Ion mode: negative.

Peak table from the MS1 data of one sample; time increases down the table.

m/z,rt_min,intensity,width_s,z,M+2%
713.168,17.75,2.2e1,4,-,-
1239.889,17.76,5.9e1,7,1,-
1001.821,17.76,5.4e1,6,-,-
995.802,17.76,4.7e1,4,-,-
1156.841,17.76,4.2e1,4,-,-
951.755,17.77,5.6e1,3,-,-
1047.793,17.77,5.6e1,5,-,-
993.774,17.77,5.5e1,5,-,-
984.780,17.77,5.2e1,3,-,-
485.284,17.77,4.9e1,8,-,-
1079.813,17.77,4.4e1,6,-,-
1071.794,17.77,3.9e1,7,-,-
1019.804,17.77,3.3e1,5,-,-
801.567,17.77,3.0e1,5,-,-
1140.835,17.77,2.9e1,2,-,-
1053.801,17.77,2.8e1,6,-,-
1339.995,17.77,2.6e1,6,-,-
1132.837,17.78,6.4e1,4,-,-
831.615,17.78,5.2e1,3,-,-
1129.841,17.78,4.5e1,5,-,-
1058.805,17.78,3.5e1,5,-,-
1281.911,17.78,3.0e1,4,-,-
125.901,17.78,4.6e1,3,-,-
1441.030,17.78,4.4e1,13,-,-
1153.851,17.78,3.9e1,3,-,-
1169.824,17.79,4.7e1,4,-,-
913.691,17.79,3.8e1,3,1,-
1205.821,17.79,3.7e1,3,-,-
103.924,17.85,5.3e1,3,-,-
706.602,17.85,4.8e1,3,-,-
182.903,17.86,5.5e1,3,-,-
443.755,17.87,4.1e1,5,-,-
209.836,17.87,3.7e1,4,-,-
411.770,17.87,3.0e1,5,-,-
189.863,17.89,4.3e1,3,-,-
698.586,17.89,2.8e1,3,-,-
187.866,17.90,5.9e1,3,-,-
122.897,17.90,5.5e1,4,-,-
531.693,17.90,5.1e1,5,-,-
180.849,17.90,4.2e1,3,-,-
208.843,17.90,3.8e1,7,-,-
685.629,17.91,4.7e1,4,-,-
527.685,17.91,4.4e1,6,-,-
529.688,17.91,4.1e1,4,-,-
414.763,17.91,4.0e1,7,-,-
135.906,17.91,3.6e1,5,-,-
144.876,17.91,2.5e1,3,-,-
689.614,17.92,4.9e1,3,-,-
880.481,17.92,2.3e1,4,-,-
170.836,17.92,2.3e1,2,-,-
726.586,17.93,4.2e1,7,-,-
706.618,17.93,3.9e1,9,-,-
219.878,17.93,3.4e1,3,-,-
138.909,17.93,3.3e1,8,-,-
831.533,17.93,3.2e1,3,-,-
260.869,17.93,2.6e1,2,-,-
117.935,17.93,2.6e1,7,-,-
421.794,17.94,5.7e1,9,-,-
376.798,17.94,3.4e1,4,-,-
742.573,17.94,3.4e1,7,-,-
186.880,17.94,2.6e1,10,-,-
230.877,17.94,2.4e1,4,-,-
331.802,17.94,2.4e1,4,-,-
533.716,17.94,6.0e1,10,-,-
638.639,17.94,5.6e1,4,-,-
771.583,17.94,4.4e1,3,-,-
558.695,17.94,4.1e1,3,-,-
804.565,17.94,3.9e1,3,-,-
100.937,17.94,3.8e1,9,-,-
435.726,17.94,3.5e1,6,-,-
660.672,17.94,2.7e1,3,-,-
101.942,17.94,2.6e1,6,-,-
188.940,17.94,2.0e1,3,-,-
687.637,17.95,6.3e1,8,-,-
755.571,17.95,5.1e1,3,-,-
480.721,17.95,4.8e1,3,-,-
290.802,17.95,4.1e1,5,-,-
377.801,17.95,4.0e1,8,-,-
465.780,17.95,4.0e1,9,-,-
655.662,17.95,3.6e1,4,-,-
416.777,17.95,3.5e1,4,-,-
326.832,17.95,3.4e1,6,-,-
722.566,17.95,3.4e1,3,-,-
305.863,17.95,3.1e1,6,-,-
319.805,17.95,2.9e1,9,-,-
839.517,17.95,2.7e1,5,-,-
800.562,17.96,5.2e1,5,-,-
375.796,17.96,4.5e1,4,-,-
724.604,17.96,4.3e1,6,1,-
571.715,17.96,4.2e1,6,-,-
492.717,17.96,4.1e1,8,-,-
872.501,17.96,3.2e1,4,-,-
470.792,17.96,2.1e1,6,-,-
643.638,17.96,2.1e1,4,-,-
216.876,17.96,2.1e1,8,-,-
568.712,17.97,5.9e1,14,-,-
642.645,17.97,5.6e1,11,-,-
539.712,17.97,5.3e1,5,-,-
718.631,17.97,4.4e1,4,-,-
527.716,17.97,4.1e1,5,-,-
833.558,17.97,3.5e1,4,-,-
800.585,17.97,3.4e1,5,-,-
498.760,17.97,3.3e1,5,-,-
130.890,17.97,2.8e1,9,-,-
190.876,17.97,2.7e1,6,-,-
215.864,17.97,2.4e1,7,-,-
876.529,17.97,2.2e1,5,-,-
977.461,17.97,1.8e1,4,-,-
105.941,17.97,1.4e1,13,-,-
640.643,17.98,4.4e1,7,-,-
714.621,17.98,4.2e1,4,-,-
757.564,17.98,3.8e1,6,-,-
681.651,17.98,2.4e1,7,-,-
687.649,17.99,4.9e1,10,-,-
568.721,17.99,4.5e1,8,-,-
457.787,17.99,2.2e1,5,-,-
648.668,17.99,1.9e1,5,-,-
379.790,18.00,5.6e1,10,1,-
755.583,18.00,5.0e1,3,-,-
683.638,18.00,4.4e1,7,-,-
798.533,18.00,3.8e1,6,-,-
347.802,18.00,3.8e1,8,-,-
129.886,18.00,3.4e1,16,-,-
743.570,18.00,2.8e1,6,-,-
979.484,18.00,2.7e1,4,-,-
346.792,18.00,2.6e1,6,-,-
512.757,18.00,2.1e1,4,-,-
522.717,18.00,1.9e1,4,-,-
554.716,18.00,5.1e1,7,-,-
703.637,18.00,4.3e1,7,-,-
699.639,18.00,3.3e1,6,-,-
639.650,18.00,3.2e1,10,-,-
375.803,18.00,3.1e1,3,-,-
655.649,18.00,3.0e1,3,-,-
529.703,18.00,2.5e1,3,-,-
510.735,18.00,2.1e1,5,-,-
443.765,18.00,2.0e1,5,-,-
874.551,18.00,2.0e1,5,-,-
408.789,18.01,6.3e1,6,-,-
521.724,18.01,5.8e1,5,-,-
599.707,18.01,3.2e1,5,-,-
542.717,18.01,3.1e1,9,-,-
701.624,18.01,2.7e1,7,-,-
538.710,18.01,2.6e1,12,-,-
717.631,18.01,2.6e1,4,-,-
621.650,18.01,2.2e1,3,-,-
543.720,18.02,2.6e1,4,-,-
481.730,18.02,2.3e1,4,-,-
650.670,18.02,2.0e1,5,-,-
115.923,18.02,1.6e1,4,-,-
654.661,18.03,5.7e1,6,-,-
391.770,18.03,3.9e1,4,-,-
751.598,18.03,2.4e1,2,-,-
726.576,18.04,3.4e1,4,-,-
629.660,18.04,2.6e1,5,-,-
641.637,18.04,2.4e1,3,-,-
675.640,18.04,2.4e1,8,-,-
535.719,18.04,2.1e1,3,-,-
888.503,18.04,1.6e1,3,-,-
581.672,18.04,1.6e1,5,-,-
978.472,18.04,1.1e1,4,-,-
539.719,18.05,3.8e1,4,-,-
264.873,18.05,3.8e1,4,-,-
347.798,18.05,3.5e1,8,-,-
362.796,18.05,2.7e1,4,-,-
697.607,18.05,2.5e1,4,-,-
760.591,18.05,1.6e1,4,-,-
496.718,18.05,5.8e1,8,-,-
336.808,18.05,5.3e1,4,-,-
420.793,18.05,5.0e1,6,-,-
566.718,18.05,3.5e1,5,-,-
571.724,18.05,2.8e1,4,-,-
722.599,18.05,2.4e1,3,-,-
512.749,18.05,2.3e1,6,-,-
728.650,18.05,1.7e1,5,-,-
348.802,18.05,1.5e1,4,-,-
163.845,18.05,1.1e1,3,-,-
480.728,18.06,4.9e1,10,-,-
146.887,18.06,2.0e1,2,-,-
424.794,18.07,6.1e1,8,-,-
656.690,18.07,2.8e1,5,-,-
775.583,18.07,1.8e1,4,-,-
259.875,18.07,1.1e1,4,-,-
336.863,18.08,6.0e1,9,-,-
673.631,18.08,3.2e1,7,-,-
219.881,18.08,2.2e1,5,-,-
767.585,18.08,1.4e1,5,-,-
171.883,18.09,1.9e1,5,-,-
794.539,18.09,1.3e1,4,-,-
319.810,18.10,1.9e1,3,-,-
183.022,18.10,1.6e1,4,-,-
658.634,18.11,2.6e1,5,-,-
452.727,18.11,1.4e1,5,-,-
725.595,18.11,1.3e1,5,-,-
760.612,18.11,1.1e1,2,-,-
535.726,18.11,2.1e1,4,-,-
180.901,18.11,1.8e1,4,-,-
655.661,18.11,1.6e1,9,-,-
215.867,18.11,1.2e1,3,-,-
497.716,18.12,2.6e1,4,-,-
